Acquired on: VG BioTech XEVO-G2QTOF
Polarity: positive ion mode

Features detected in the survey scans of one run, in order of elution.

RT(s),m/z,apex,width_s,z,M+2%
755,111.093,4.1e2,1,-,-
755,558.105,5.3e2,1,-,-
755,171.153,4.0e2,1,-,-
755,349.172,3.5e2,2,-,-
756,130.160,9.2e2,5,-,-
756,557.085,5.2e2,1,-,-
756,557.091,6.5e2,1,-,-
756,112.089,5.1e2,2,-,-
756,236.146,4.5e2,1,-,-
756,363.158,3.4e2,2,-,-
757,124.084,4.4e2,1,-,-
757,236.140,3.9e2,1,-,-
757,122.924,3.5e2,1,-,-
757,349.172,4.7e2,1,-,-
757,254.154,6.1e2,2,1,-
757,171.149,6.2e2,9,-,-
757,236.963,5.4e2,1,-,-
757,182.191,4.8e2,2,-,-
758,254.156,5.4e2,1,-,-
758,245.119,7.9e2,1,1,-
758,367.192,3.9e2,1,-,-
758,289.141,8.2e2,4,-,-
758,349.176,5.8e2,1,1,-
759,236.965,5.5e2,2,-,-
759,224.165,5.2e2,5,-,-
759,236.144,6.6e2,3,-,-
759,351.196,3.7e2,1,-,-
759,112.087,6.5e2,4,-,-
759,153.143,6.8e2,1,-,-
759,146.977,5.4e2,1,-,-
759,234.966,5.5e2,1,-,-
760,399.190,3.7e2,0,-,-
760,349.181,5.4e2,2,-,-
760,365.177,3.7e2,2,-,-
760,365.169,4.2e2,3,-,-
760,254.153,4.0e2,4,-,-
761,335.198,5.2e2,1,-,-
761,289.143,7.8e2,3,-,-
761,351.187,3.7e2,1,-,-
761,128.106,3.5e2,2,-,-
762,349.177,4.2e2,1,-,-
762,111.092,6.6e2,4,-,-
762,234.962,5.7e2,4,-,-
763,146.981,8.7e2,7,-,-
763,153.140,5.8e2,0,-,-
763,335.203,5.5e2,1,-,-
763,231.100,4.4e2,1,-,-
764,351.195,4.4e2,4,-,-
764,111.092,3.5e2,2,-,-
764,365.168,3.9e2,2,-,-
765,289.142,7.5e2,2,-,-
765,335.198,4.3e2,1,-,-
765,234.965,4.7e2,2,-,-
765,349.177,7.0e2,2,-,-
765,367.188,4.8e2,1,-,-
765,224.167,3.4e2,1,-,-
765,171.150,7.3e2,1,-,-
765,236.962,5.3e2,6,-,-
765,236.145,3.4e2,1,-,-
766,112.090,3.6e2,1,-,-
766,124.088,7.2e2,1,-,-
766,111.093,4.0e2,1,-,-
766,633.118,5.1e2,1,-,-
766,128.107,3.6e2,3,-,-
766,321.134,5.8e2,0,-,-
766,953.552,5.6e2,1,-,-
766,392.049,4.7e2,0,-,-
766,152.034,4.0e2,1,-,-
766,286.906,3.9e2,0,-,-
766,948.503,6.9e2,1,-,-
766,752.509,6.5e2,1,-,-
766,121.065,5.8e2,1,-,-
766,453.213,5.2e2,1,-,-
766,438.045,5.1e2,1,-,-
766,950.537,4.2e2,1,1,61
766,949.548,4.1e2,1,-,-
766,250.130,4.0e2,1,-,-
766,977.593,3.8e2,1,-,-
766,449.113,3.8e2,0,-,-
766,116.071,3.6e2,1,-,-
766,487.196,3.5e2,1,-,-
767,949.515,9.6e2,1,-,-
767,409.182,6.9e2,1,-,-
767,441.114,5.8e2,1,-,-
767,88.077,5.5e2,1,-,-
767,425.156,5.2e2,1,-,-
767,366.120,4.6e2,0,-,-
767,960.549,4.2e2,1,-,-
767,233.078,4.1e2,1,-,-
767,954.589,8.3e2,1,1,-
767,136.062,5.9e2,3,-,-
767,931.541,4.4e2,0,-,-
767,335.075,4.3e2,1,-,-
767,337.090,3.6e2,1,-,-
767,176.012,5.3e2,1,-,-
767,203.566,4.3e2,1,-,-
767,480.780,4.2e2,2,-,-
767,956.607,3.5e2,1,-,-
767,127.039,5.4e2,1,-,-
767,714.559,3.9e2,2,-,-
